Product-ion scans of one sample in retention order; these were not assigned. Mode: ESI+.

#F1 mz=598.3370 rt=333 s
457.2548 5
355.2629 5
209.0624 7
208.0594 55
191.0521 5
190.0490 42
163.0571 11
162.0541 100
146.0595 4

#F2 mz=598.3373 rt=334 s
355.2622 5
337.2527 4
209.0624 6
208.0595 44
191.0528 4
190.0495 36
163.0576 10
162.0541 100
146.0601 5

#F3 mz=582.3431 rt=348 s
355.2614 6
193.0682 8
192.0645 56
175.0571 7
174.0541 52
162.0539 4
147.0625 10
146.0594 100
128.0493 4

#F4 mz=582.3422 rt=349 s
355.2650 7
208.0599 4
193.0690 6
192.0643 48
175.0574 7
174.0543 53
162.0541 4
147.0638 10
146.0594 100
128.0491 4

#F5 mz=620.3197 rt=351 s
620.3191 94
558.0175 11
540.0058 31
477.9898 12
475.9930 7
455.9879 6
414.2684 9
413.2659 31
231.0443 13
230.0414 100

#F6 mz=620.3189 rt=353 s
620.3189 88
558.0165 16
540.0056 49
477.9889 19
475.9931 11
414.2697 11
413.2658 30
393.9706 11
231.0441 13
230.0415 100

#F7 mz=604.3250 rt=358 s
604.3246 80
522.3772 9
413.2664 9
361.2730 6
357.2829 5
355.2642 6
230.0428 36
215.0500 10
214.0467 100
123.0409 7

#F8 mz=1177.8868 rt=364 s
787.5997 4
786.5958 15
785.5923 27
767.5817 5
376.2921 9
375.2886 33
359.2847 6
358.2817 48
357.2786 100
339.2679 11

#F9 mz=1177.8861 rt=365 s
786.5956 8
785.5922 14
376.2921 5
375.2888 19
359.2848 4
358.2818 29
357.2785 100
339.2677 7

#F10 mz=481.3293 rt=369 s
481.3279 68
397.2733 6
307.2820 35
306.2790 100
149.0970 3

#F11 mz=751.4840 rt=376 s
751.4808 100
681.4763 1
680.4600 2
679.4629 9
393.2597 2
391.2440 2
383.1724 1
317.2048 1
211.0921 1
140.0704 1

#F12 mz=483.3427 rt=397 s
483.3431 100
481.3249 14
463.2776 1
397.2715 2
339.2878 2
313.2706 2
308.2908 4
237.1067 1
163.0702 1
95.0844 1

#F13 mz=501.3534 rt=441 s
501.3542 100
499.3772 10
499.3169 9
237.1085 8
197.0807 10
179.1029 6
177.0907 9
165.0533 6
158.9657 9
123.0403 8

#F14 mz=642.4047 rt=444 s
642.4042 100
613.9030 3
469.3675 10
325.1581 3
311.1419 2
209.0809 2
197.0775 2
179.0674 2
123.0412 6
95.0506 2

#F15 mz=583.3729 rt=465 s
583.3701 100
581.3506 3
558.0214 2
554.8689 4
554.3705 6
235.1269 3
209.0789 2
197.0758 2
195.0980 2
123.0413 4

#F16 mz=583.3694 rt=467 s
583.3694 100
581.3304 7
558.0164 9
554.8672 6
554.3637 9
351.1798 6
237.1083 9
209.0802 5
151.0708 5
123.0386 19

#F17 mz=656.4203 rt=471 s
656.4182 100
627.9207 1
373.2077 1
237.1076 1
223.0938 2
221.1121 2
209.0762 2
137.0571 1
123.0390 2
117.0898 1

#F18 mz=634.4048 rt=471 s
634.4053 100
631.4466 2
631.3785 1
605.9055 1
605.4116 2
337.2300 2
329.1538 1
197.0806 1
137.0557 2
123.0419 1

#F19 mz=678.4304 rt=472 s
678.4309 100
675.4186 3
649.9299 2
649.4344 4
336.9250 2
267.1194 2
237.1087 2
200.9521 3
137.0551 3
123.0396 5

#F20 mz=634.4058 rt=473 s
634.4056 100
632.4456 2
631.4435 3
631.3903 2
605.3995 2
337.2300 2
197.0772 2
195.1018 2
137.0563 2
123.0403 2

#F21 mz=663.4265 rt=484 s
663.4264 100
635.4226 2
634.9239 2
634.4276 3
375.2043 1
325.2075 2
255.1173 1
221.1111 1
197.0760 2
181.0801 1

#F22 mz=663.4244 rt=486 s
663.4261 100
661.4215 2
634.9285 2
634.4151 2
325.2114 1
325.1661 2
293.1338 2
197.0765 2
179.0655 1
123.0398 5

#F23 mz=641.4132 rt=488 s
641.4117 100
613.4161 2
612.9134 3
612.4140 6
226.9488 1
207.0976 1
197.0773 2
195.0970 2
181.0810 2
137.0589 2

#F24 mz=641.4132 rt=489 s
641.4127 100
639.3095 1
613.4086 2
612.9105 5
612.4097 7
331.1689 1
197.0769 2
164.0806 1
137.0555 2
123.0426 1

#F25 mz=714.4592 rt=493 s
714.4598 100
711.3778 1
685.9637 1
685.4517 1
221.1138 1
197.0762 1
195.0957 1
181.0832 1
137.0551 1
123.0415 1

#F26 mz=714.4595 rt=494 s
714.4595 100
685.9604 2
685.4556 2
253.1035 1
251.1255 1
197.0770 1
195.0938 1
123.0390 2
117.0876 1
115.0734 1

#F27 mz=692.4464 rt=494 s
692.4469 100
689.4882 1
689.4381 1
664.4489 1
663.9447 1
663.4467 2
389.2488 1
387.2089 1
181.0816 1
123.0387 1

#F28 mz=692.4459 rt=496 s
692.4457 100
689.4880 1
663.9457 2
663.4432 3
433.2344 1
283.1112 1
226.9486 1
197.0808 1
137.0557 1
123.0393 1

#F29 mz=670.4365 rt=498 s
670.4331 100
641.9354 3
641.4257 5
351.1738 3
255.1178 2
197.0757 3
181.0798 4
137.0560 3
123.0403 5
117.0905 3

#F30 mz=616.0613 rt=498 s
616.0575 100
613.4164 17
612.9131 28
583.3899 12
540.0006 12
311.1428 11
223.0905 11
197.0782 12
181.0818 17
123.0394 20

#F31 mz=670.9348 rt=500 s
670.9353 100
669.4243 4
641.9318 4
641.4296 8
295.1466 2
237.1106 3
197.0771 3
181.0821 2
137.0565 3
123.0412 6

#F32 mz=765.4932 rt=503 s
765.4930 100
763.4968 1
762.4678 1
736.4937 2
327.2240 1
271.1114 1
255.1188 2
251.1230 1
175.1305 1
123.0398 1

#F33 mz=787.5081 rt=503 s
787.5073 100
758.5052 2
754.9709 2
754.4752 3
311.1438 2
255.1171 2
253.1010 1
237.1081 2
137.0562 2
123.0400 3

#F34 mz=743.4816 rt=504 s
743.4811 100
714.9807 1
385.1765 1
329.1570 1
311.1436 1
253.0989 1
211.0943 1
195.0968 2
123.0415 2
117.0893 1

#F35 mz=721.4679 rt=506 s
721.4672 100
718.7862 1
718.4528 2
718.1229 1
692.4649 2
211.0928 1
197.0763 3
181.0807 1
137.0552 2
123.0405 3

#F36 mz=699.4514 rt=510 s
699.4521 100
696.7667 1
671.4515 2
670.9469 3
670.4535 3
226.9513 1
209.0758 1
197.0770 2
181.0843 1
123.0426 2

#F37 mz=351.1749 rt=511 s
351.1737 15
349.2307 8
349.1807 100
293.1279 11
235.1275 6
221.1094 5
209.0753 6
193.0826 5
181.0809 14
123.0400 9

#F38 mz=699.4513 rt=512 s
699.4514 100
671.4489 1
670.9522 3
670.4519 5
255.1201 1
226.9501 1
209.0753 2
197.0762 2
137.0544 2
123.0399 2

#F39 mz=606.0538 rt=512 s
606.0545 100
603.4513 6
603.4108 4
603.3652 4
211.0882 4
200.9498 6
195.0968 3
193.0799 3
137.0540 5
123.0396 9

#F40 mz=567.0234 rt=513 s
567.0211 100
389.2486 16
294.8625 13
251.1255 16
226.9483 18
221.1138 19
179.0664 20
158.9614 16
137.0539 15
123.0407 29

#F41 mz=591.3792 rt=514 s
591.3792 100
589.4206 5
589.3494 3
588.6191 4
588.4381 4
295.1459 3
252.8759 6
197.0741 4
195.0991 4
123.0397 4

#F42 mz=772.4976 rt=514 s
772.4986 100
743.9957 1
743.4946 1
592.8309 1
237.1110 1
226.9462 1
175.1297 1
137.0548 1
123.0400 1
117.0911 1

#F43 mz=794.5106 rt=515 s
794.5119 100
792.5123 2
792.1721 4
791.8325 6
791.5011 4
777.1564 2
765.5039 1
761.9800 1
761.4824 1
197.0755 1

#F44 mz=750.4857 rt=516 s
750.4849 100
748.8123 1
748.4681 1
748.1463 3
747.8109 5
747.4766 4
721.9836 1
721.4827 1
329.1530 1
137.0560 1

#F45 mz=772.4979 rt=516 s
772.4980 100
769.4717 1
748.1422 2
747.8087 2
747.4725 2
743.4911 2
237.1070 2
226.9500 2
197.0766 1
123.0393 2

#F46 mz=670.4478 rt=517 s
670.4474 100
668.9103 1
668.7392 3
668.3996 1
610.4008 1
610.0646 2
255.1159 1
197.0741 2
137.0546 2
123.0396 3

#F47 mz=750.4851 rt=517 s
750.4852 100
748.8074 2
748.4767 4
748.1454 8
747.8076 13
747.4749 10
721.9838 1
721.4863 1
237.1055 1
197.0766 1

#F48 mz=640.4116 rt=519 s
640.4088 100
638.7123 5
638.3853 5
638.0577 5
637.7199 5
637.3855 11
237.1082 3
209.0719 3
193.0807 4
123.0404 5

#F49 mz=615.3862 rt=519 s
615.3854 100
613.4487 4
612.4095 4
612.0626 5
593.6951 4
593.3560 6
255.1173 5
197.0729 4
179.0651 4
123.0401 6

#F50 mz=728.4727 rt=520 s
728.4715 100
704.1190 2
703.7816 3
703.4465 3
700.4650 1
699.9692 2
699.4661 2
197.0757 1
137.0555 1
123.0396 2

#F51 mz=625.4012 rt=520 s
625.3979 16
623.0250 23
622.0223 100
558.0112 3
540.0021 12
477.9839 5
475.9875 3
393.9684 4

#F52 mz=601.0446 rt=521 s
601.0417 100
599.3514 4
599.3098 4
581.3715 6
578.6804 4
255.1170 3
237.1077 4
209.0768 4
175.1322 4
137.0548 7

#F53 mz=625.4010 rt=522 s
625.3994 22
623.0261 26
622.0229 100
558.0116 4
540.0015 14
477.9848 6
475.9904 3

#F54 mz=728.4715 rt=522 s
728.4724 100
704.4568 2
704.1188 4
703.7824 6
703.4500 6
699.9663 2
699.4659 2
253.0990 1
197.0771 1
137.0561 1

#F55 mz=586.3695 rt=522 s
586.3689 100
323.1464 7
299.1359 7
235.1259 7
209.0756 7
197.0773 9
195.0963 8
181.0834 8
137.0567 6
123.0406 8

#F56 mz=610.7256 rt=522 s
610.7249 100
608.3685 3
608.0405 4
389.2464 3
237.1099 3
235.1300 2
200.9482 9
193.0806 3
153.0491 2
123.0404 5

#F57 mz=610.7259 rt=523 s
610.7240 100
608.3748 4
336.9263 3
267.1215 2
237.1071 5
200.9495 9
197.0730 4
193.0793 2
137.0558 4
123.0399 6

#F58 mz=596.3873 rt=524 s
596.3837 100
593.6922 4
252.8779 3
251.1259 3
237.1087 4
200.9467 3
184.8850 4
181.0791 3
137.0564 2
123.0404 6

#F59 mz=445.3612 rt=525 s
445.3599 100
443.3436 10
443.2590 4
389.2981 4
255.1169 5
237.1097 4
235.1261 5
191.0648 4
181.0818 5
123.0404 8

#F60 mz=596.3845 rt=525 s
596.3840 100
593.7046 3
351.1761 3
295.1551 3
255.1168 3
237.1071 4
223.0896 3
197.0768 3
193.0813 4
123.0404 4

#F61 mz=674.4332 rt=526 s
674.4341 100
672.4124 7
672.0807 10
671.7436 10
671.4114 10
670.9539 9
237.1033 4
200.9500 5
181.0825 3
123.0391 4

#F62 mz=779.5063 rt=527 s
779.5062 100
751.5022 1
751.0020 1
750.5103 1
505.3374 1
375.1965 1
200.9482 1
181.0798 1
179.0627 1
117.0896 1

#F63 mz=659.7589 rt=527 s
659.7581 100
658.0616 4
657.7333 4
657.4009 10
657.0714 11
656.7341 12
320.8575 3
181.0791 3
137.0566 4
123.0399 8

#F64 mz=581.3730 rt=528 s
581.3748 50
300.1386 14
299.1354 100
295.1492 4
271.1397 5
267.1174 3
221.1128 4
184.8878 3
181.0803 4
123.0399 9

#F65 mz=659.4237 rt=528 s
659.4214 100
657.7294 4
657.4023 3
657.0692 11
656.7344 10
655.9293 3
329.1498 2
252.8741 3
197.0763 3
123.0397 3

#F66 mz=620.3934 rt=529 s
620.3919 99
558.0099 31
539.9998 100
477.9858 34
475.9889 24
455.9836 17
415.9684 15
413.9708 18
393.9673 23
331.9502 13

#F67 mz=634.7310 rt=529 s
634.7318 100
631.7366 6
631.4055 10
616.0637 6
615.3899 5
613.0400 6
612.7122 9
255.1208 6
197.0773 7
123.0406 9

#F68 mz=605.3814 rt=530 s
605.3815 100
603.4542 5
603.3853 2
586.3767 3
389.2248 3
309.1176 2
209.0777 4
200.9502 6
195.1001 2
123.0406 4

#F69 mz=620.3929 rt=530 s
620.3917 66
558.0089 31
541.0001 12
540.0009 100
477.9841 34
475.9872 20
455.9857 22
415.9675 14
413.9724 12
393.9677 19

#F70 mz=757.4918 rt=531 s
757.4925 100
738.8063 1
738.4785 2
738.1429 4
737.8048 6
737.4722 5
728.4830 2
197.0760 1
137.0543 1
123.0404 1

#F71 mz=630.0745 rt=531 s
630.0712 100
628.3816 14
628.0531 9
627.7168 14
627.3840 13
331.0982 8
255.1171 3
253.1041 3
197.0767 3
123.0392 4

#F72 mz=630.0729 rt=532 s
630.0713 100
628.3875 13
628.0564 3
627.7286 4
627.3899 5
331.0994 3
251.1223 3
237.1065 4
181.0807 3
123.0401 6

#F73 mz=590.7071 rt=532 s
590.7055 100
588.5400 3
587.4324 3
331.2051 3
300.1403 4
252.8748 5
223.0899 3
197.0777 4
181.0833 4
123.0402 4

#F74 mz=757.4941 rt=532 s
757.4940 100
755.4606 2
738.1382 3
737.8051 6
737.4723 5
728.9999 3
728.4888 2
708.4632 4
226.9512 2
123.0401 2

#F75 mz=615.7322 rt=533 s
615.7318 100
613.4025 3
613.3490 3
613.0369 4
251.1230 2
195.0966 3
193.0780 3
181.0823 2
137.0564 4
123.0405 6

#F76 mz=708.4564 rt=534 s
708.4553 100
706.7554 5
706.4266 5
706.1064 2
705.7627 5
705.4326 4
649.1005 2
648.7577 3
137.0554 3
123.0395 3

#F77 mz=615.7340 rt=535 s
615.7324 100
613.3054 3
237.1069 4
207.0958 2
197.0719 2
193.0806 3
181.0813 2
179.1012 4
137.0538 2
123.0414 8

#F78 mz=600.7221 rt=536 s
600.7222 100
598.3919 5
293.1733 3
200.9510 3
197.0770 3
195.0987 4
181.0816 3
137.0550 4
123.0396 8
117.0886 5

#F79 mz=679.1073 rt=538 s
679.1044 100
677.0723 3
676.7446 3
676.6799 3
676.4242 7
676.1719 7
676.0854 4
675.9271 3
664.9155 3
200.9496 5

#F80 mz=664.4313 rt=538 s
664.4289 100
662.3934 4
662.0765 4
661.7429 9
661.4110 9
609.4100 2
209.0804 2
181.0799 3
137.0553 2
123.0408 3

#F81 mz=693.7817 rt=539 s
693.7799 100
692.0745 4
691.7382 5
691.4342 4
690.7620 2
676.6826 3
676.1733 2
675.9230 3
329.1511 3
123.0398 4

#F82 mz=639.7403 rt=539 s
639.7398 100
620.4015 3
617.3743 3
505.3286 3
377.2043 3
209.0760 6
200.9492 3
181.0841 3
137.0554 3
123.0419 4

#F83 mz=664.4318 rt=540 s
664.4298 100
662.7319 4
662.3997 3
662.0724 3
661.7452 3
661.4072 4
609.7380 2
255.1204 2
181.0826 2
123.0401 2

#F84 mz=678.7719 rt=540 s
678.7717 100
677.0695 3
676.6730 2
676.4244 5
676.1767 4
665.1672 4
200.9499 5
197.0768 3
193.0807 2
123.0398 3

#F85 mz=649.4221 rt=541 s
649.4196 100
647.7190 12
647.4847 2
647.3990 6
647.0666 7
646.7301 7
237.1064 2
197.0762 2
181.0815 2
123.0386 4

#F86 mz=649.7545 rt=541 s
649.7555 100
648.0513 11
647.7202 10
647.4727 2
647.4261 2
647.0650 2
646.7313 4
632.4099 3
255.1181 2
181.0807 4

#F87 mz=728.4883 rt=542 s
728.4868 100
726.7816 13
726.4365 4
726.0999 4
725.7796 2
725.4506 4
725.1127 5
724.7843 4
680.7574 3
117.0894 2

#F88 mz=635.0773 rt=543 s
635.0779 100
633.3755 2
633.1442 3
632.8996 5
632.6492 7
632.3973 16
632.1443 16
631.8975 10
226.9507 3
123.0402 3

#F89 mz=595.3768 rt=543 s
595.3757 100
593.3467 3
320.8604 4
252.8710 8
237.1016 4
200.9511 3
197.0744 4
195.0968 3
184.8853 6
123.0383 10

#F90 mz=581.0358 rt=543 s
581.0354 100
579.3340 4
237.1048 5
235.1276 4
221.1124 4
211.0906 4
197.0785 5
193.0780 4
184.8873 4
123.0407 5

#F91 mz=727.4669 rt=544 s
727.4667 100
725.7680 4
725.4488 4
725.1104 5
724.7791 3
723.9559 2
680.7538 2
668.7717 2
320.8577 2
123.0401 2

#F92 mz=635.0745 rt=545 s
635.0731 100
633.1447 4
632.8990 3
632.6464 9
632.3939 15
632.1427 23
631.8916 9
621.1349 4
620.8788 4
123.0398 4

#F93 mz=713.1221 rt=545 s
713.1202 100
711.4128 4
711.0909 5
710.7628 3
710.4344 4
710.0961 3
695.4213 1
659.0827 2
209.0747 1
123.0400 2

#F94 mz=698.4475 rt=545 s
698.4459 100
696.7557 3
696.4230 4
696.0966 6
695.7571 10
695.4262 7
197.0746 2
181.0795 2
137.0555 2
123.0393 3

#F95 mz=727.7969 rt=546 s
727.7968 100
726.0965 4
725.7617 4
725.5034 2
725.4448 3
724.7715 3
683.7782 4
683.4327 2
181.0799 2
123.0385 3

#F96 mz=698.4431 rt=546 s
698.4449 100
696.7435 3
696.4113 5
696.0944 5
695.7579 5
695.4236 7
237.1042 1
226.9453 2
158.9595 2
123.0389 2

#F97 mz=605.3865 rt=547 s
605.3859 100
603.4734 2
603.3669 2
543.4285 2
255.1152 2
209.0728 2
200.9475 5
197.0719 2
181.0808 1
123.0384 3

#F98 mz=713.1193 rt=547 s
713.1193 100
711.4165 3
711.0882 3
710.7701 3
710.4320 2
710.0978 3
669.0914 1
668.7583 2
237.1044 2
123.0377 2

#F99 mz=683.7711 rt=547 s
683.7689 100
682.0674 2
681.7432 3
681.4135 8
681.0809 7
680.7466 9
680.4208 2
680.1689 2
629.4116 2
123.0393 4

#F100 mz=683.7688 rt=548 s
683.7681 100
682.0662 2
681.7482 3
681.4108 3
681.0820 5
680.7455 4
680.4191 2
680.1682 3
628.7510 3
123.0397 2

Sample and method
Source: Mus musculus
Acquired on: maXis
Study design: Fecal metabolomics of mice to study how APE1 protects the digestive tract from DNA damage initiated by bacterial infection. Mouse groups (wild type, heterozygous, and other genotypes) were sampled at several weeks.
Preparation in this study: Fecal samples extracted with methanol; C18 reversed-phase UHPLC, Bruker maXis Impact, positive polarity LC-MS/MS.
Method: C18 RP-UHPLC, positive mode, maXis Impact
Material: feces
Extract: methanol
Dataset: SEED Mouse Fecal
